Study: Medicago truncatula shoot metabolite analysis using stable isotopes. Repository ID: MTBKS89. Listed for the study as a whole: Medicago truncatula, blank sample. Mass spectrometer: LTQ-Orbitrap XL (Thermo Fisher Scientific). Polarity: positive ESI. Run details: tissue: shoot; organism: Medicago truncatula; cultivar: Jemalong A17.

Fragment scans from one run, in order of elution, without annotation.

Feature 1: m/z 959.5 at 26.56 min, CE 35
strong (>30%): 445.5 482.2 630.4 631.4 759.7 811.6 899.0 902.7 914.4 915.4 917.7 927.9 943.5
medium (5-30%): 447.4 478.5 795.5 825.7 916.7 928.8

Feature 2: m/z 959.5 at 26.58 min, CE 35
strong (>30%): 455.4 473.1 501.3 519.1 647.3 665.1 827.0
medium (5-30%): 437.7 439.5 440.9 555.8 604.2 618.9 619.5 650.5 761.2 779.0 797.0 875.5 882.5 911.7 914.5 922.6 924.4 939.4 940.8 941.5 942.5

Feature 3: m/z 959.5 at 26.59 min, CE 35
strong (>30%): 898.1 912.1 915.5
medium (5-30%): 342.5 370.4 455.5 536.4 583.5 594.1 666.0 704.7 711.4 725.4 759.6 763.4 771.5 810.6 880.7 904.4 914.7 928.4 941.6 943.8
weak (<5%): 416.2 472.9 614.6 654.3 942.7

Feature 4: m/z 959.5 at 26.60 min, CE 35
strong (>30%): 759.6 840.9 866.4 900.4 917.5 943.5
medium (5-30%): 281.4 490.4 525.6 536.6 537.7 601.1 609.2 675.2 728.2 740.5 755.8 758.4 762.7 773.7 780.4 793.5 807.6 875.7 901.1 916.5 925.1 928.3

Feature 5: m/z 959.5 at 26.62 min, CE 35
strong (>30%): 473.3 519.0 619.1 665.0 826.9
medium (5-30%): 437.2 440.9 455.2 501.2 601.1 603.2 604.7 629.0 647.3 651.1 680.3 761.2 796.6 808.9 812.7 912.6 914.5 915.5 926.5 927.8 939.1 940.8 945.5

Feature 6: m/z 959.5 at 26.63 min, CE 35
strong (>30%): 400.4 486.4 763.5 826.8 915.6 942.1 942.9 949.9
medium (5-30%): 481.4 542.3 551.4 575.4 576.5 587.8 599.1 606.1 609.2 642.4 647.1 704.9 750.6 792.5 819.9 854.7 886.1 926.2 927.0 935.5

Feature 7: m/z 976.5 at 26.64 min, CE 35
strong (>30%): 931.1 932.7 958.4
medium (5-30%): 271.0 290.3 455.1 484.4 531.3 603.3 619.2 676.4 685.2 703.6 707.8 733.4 768.6 770.3 772.5 800.3 833.1 857.6 873.9 885.3 916.7 920.4 930.1 957.8 959.4

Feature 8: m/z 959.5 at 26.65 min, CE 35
strong (>30%): 598.2 761.6 779.2 787.8 829.3 915.4 916.7 917.4 925.2 944.9
medium (5-30%): 359.3 466.1 585.5 612.9 618.5 651.8 690.3 747.4 756.1 794.8 815.3 872.6 897.2 902.6 929.4 930.5 942.5 949.3

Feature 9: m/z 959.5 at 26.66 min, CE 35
strong (>30%): 455.1 473.2 519.1 647.2 665.1
medium (5-30%): 411.3 427.3 441.0 501.2 518.5 603.4 619.1 650.6 681.4 776.8 783.8 797.3 812.9 826.8 887.2 913.6 914.5 926.3 927.7 939.1 940.2 941.2 942.4

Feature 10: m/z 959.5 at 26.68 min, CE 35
strong (>30%): 769.5 773.6 786.1 914.5 915.6 942.4 943.2
medium (5-30%): 284.5 423.5 526.1 604.9 609.8 617.1 655.4 706.9 732.2 752.1 757.6 825.7 828.8 835.8 859.4 871.6 877.0 897.5 924.1 927.5 945.0

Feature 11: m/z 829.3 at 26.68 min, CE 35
strong (>30%): 283.2 284.2 285.2
medium (5-30%): 271.2 272.1 282.2 286.3 365.4 366.2 367.2 368.2 463.2 464.2 465.3 466.3 467.2
weak (<5%): 273.1 281.5 303.3 310.9 313.3 348.1 349.1 364.4 369.1 786.6 812.1 813.1

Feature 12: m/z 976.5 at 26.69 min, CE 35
strong (>30%): 658.7 704.4 760.5 794.5 796.6 800.5 809.4 876.5 930.9 931.6 932.4 958.0 958.6 967.7
medium (5-30%): 398.7 559.7 575.5 580.1 687.5 719.9 754.5 788.3 808.3 824.7 828.7 891.5 913.5 944.1

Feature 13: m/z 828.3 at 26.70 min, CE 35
strong (>30%): 282.2 283.2 284.2 285.1 366.2
medium (5-30%): 271.4 272.2 273.3 280.2 281.2 286.2 364.3 365.2 367.2 368.1 462.4 463.2 464.2 465.2 466.2
weak (<5%): 270.2 312.1 349.1 461.5 467.2 648.8 811.3 812.4

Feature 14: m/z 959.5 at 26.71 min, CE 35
strong (>30%): 458.2 612.7 656.6 708.8 765.4 783.9 807.5 827.4 868.5 898.5 905.4 909.3 912.1 915.4 927.2 940.5 941.4 942.5 950.9
medium (5-30%): 605.4 606.7 623.8 657.4 687.0 812.3 845.4 923.2 938.8

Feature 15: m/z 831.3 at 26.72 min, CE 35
strong (>30%): 283.2 284.2 285.2
medium (5-30%): 281.2 282.2 286.3 365.2 366.3 367.2 368.2 464.3 465.3 466.2 467.3
weak (<5%): 270.5 271.3 272.2 273.1 274.3 330.1 348.2 350.4 364.2 369.2 463.4 468.1 812.3 813.1

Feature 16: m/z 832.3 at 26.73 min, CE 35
strong (>30%): 283.2 284.2 285.2 286.3 367.1
medium (5-30%): 271.3 272.3 282.2 365.9 368.2 369.3 465.3 466.3 467.2 671.6
weak (<5%): 273.2 274.2 350.3 464.2 670.9 692.6 786.8 787.7 795.7 796.8 798.3 813.4 814.5

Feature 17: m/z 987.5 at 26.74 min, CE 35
strong (>30%): 473.0 703.4 704.4 705.6 706.6 707.6 708.6 709.5 710.5 807.2 825.0 940.6 967.4 968.4 969.4
medium (5-30%): 455.5 501.1 518.9 788.8 811.5 833.9 871.0 890.2 941.5 942.5 943.5 954.7 961.7

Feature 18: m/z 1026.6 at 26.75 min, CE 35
strong (>30%): 714.6 715.6 716.5 717.4 966.6 968.4
medium (5-30%): 647.5 679.7 711.6 712.4 713.6 718.4 719.7 738.5 774.4 822.4 852.6 855.8 861.4 864.3 965.4 983.2 984.3 995.3 996.3 1010.3 1011.3 1019.2

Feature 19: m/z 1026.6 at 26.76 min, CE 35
strong (>30%): 714.5 715.5 967.5
medium (5-30%): 503.3 711.4 712.5 713.5 716.5 718.5 764.8 844.2 964.6 965.5 966.8 981.9 1009.6
weak (<5%): 335.1 653.5 717.8 719.6 851.3 926.7 963.2 982.7 994.8 996.9 998.3 1015.2

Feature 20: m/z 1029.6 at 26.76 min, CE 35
strong (>30%): 715.5 716.6 717.5 967.6 969.3
medium (5-30%): 594.3 619.3 713.4 714.7 718.6 719.5 829.2 840.0 875.0 894.7 966.7 968.6 984.7 993.3 1011.2
weak (<5%): 682.5 720.8 773.4 797.1 862.7 882.8 975.4 983.3

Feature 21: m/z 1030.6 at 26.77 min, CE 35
strong (>30%): 715.7 716.4 717.5 718.6 719.6 968.6 970.5
medium (5-30%): 651.9 674.5 713.6 714.6 720.7 850.2 907.2 967.7 969.6 984.3 985.8 986.7 1012.2
weak (<5%): 538.5 703.7 721.9 766.4 789.2 801.8 846.1 951.4

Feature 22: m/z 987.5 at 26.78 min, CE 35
strong (>30%): 457.2 703.5 704.7 705.5 706.3 707.5 708.4 709.6 806.9 818.2 825.2 904.3 940.4 950.7 953.2 967.4 968.4 969.4
medium (5-30%): 519.0 529.1 642.3 671.1 770.9 789.2 903.0 941.3 949.4 970.5

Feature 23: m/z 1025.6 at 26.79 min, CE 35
strong (>30%): 713.5 715.6 965.5 967.4
medium (5-30%): 671.7 711.5 712.6 714.5 716.6 717.6 718.5 966.4 982.6 1009.3
weak (<5%): 575.4 595.6 670.5 673.9 687.5 703.2 710.7 719.5 735.9 744.5 749.5 791.3 831.3 851.5

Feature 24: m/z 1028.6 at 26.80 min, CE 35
strong (>30%): 714.4 715.6 716.5 717.6 966.5 968.6
medium (5-30%): 335.2 672.1 712.8 718.6 719.6 894.4 905.3 947.7 965.3 967.5 983.5 1010.5
weak (<5%): 502.3 635.9 727.0 740.6 798.4 846.7 851.4 863.6 926.6 996.2

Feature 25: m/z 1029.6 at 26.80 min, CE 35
strong (>30%): 715.7 717.5 718.6 967.0 967.7 969.4 1011.5
medium (5-30%): 335.2 392.9 566.9 609.1 653.3 693.6 714.9 716.4 719.5 720.7 721.4 755.3 758.8 761.9 788.8 846.4 945.1 968.6 984.5 993.6 1014.1

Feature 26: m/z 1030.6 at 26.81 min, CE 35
strong (>30%): 716.5 717.5 718.5 719.5 927.8 967.4 968.5 970.6
medium (5-30%): 339.0 494.2 499.5 552.4 648.1 652.3 656.4 714.2 715.5 766.3 797.8 835.1 835.8 854.8 878.6 949.8 969.7 984.5 985.4 1012.3

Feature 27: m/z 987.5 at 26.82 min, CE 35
strong (>30%): 457.1 807.1 824.8 834.2 923.3 940.2 941.3 942.4 952.9 967.4 968.7 969.7
medium (5-30%): 455.3 473.2 501.5 518.7 649.1 704.5 705.3 707.4 709.5 789.4 804.2 833.3 937.4 949.6 950.5 953.6

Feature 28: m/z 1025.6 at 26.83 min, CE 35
strong (>30%): 714.6 715.6 967.5
medium (5-30%): 653.1 676.5 681.7 711.4 713.0 713.6 716.5 717.7 719.7 833.3 841.6 860.5 900.3 940.5 943.8 963.6 965.6 966.6 979.6 982.2 983.8 992.3 994.5 1009.1 1009.7

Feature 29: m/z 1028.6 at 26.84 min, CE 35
strong (>30%): 714.6 716.5 966.6 968.4 972.2
medium (5-30%): 622.6 653.5 659.6 662.3 700.9 712.6 713.5 715.6 717.6 718.4 781.2 815.4 831.8 852.3 880.6 922.4 973.8 982.6 983.5 984.6 995.5 998.5 1010.4

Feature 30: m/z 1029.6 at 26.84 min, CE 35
strong (>30%): 716.8 717.8 721.7 875.9 969.5 1011.4
medium (5-30%): 606.4 617.5 644.4 689.6 715.7 720.8 770.9 777.0 827.7 853.5 861.5 883.4 927.4 931.1 952.4 966.3 968.7 983.8 984.8 985.5 1004.9 1007.6
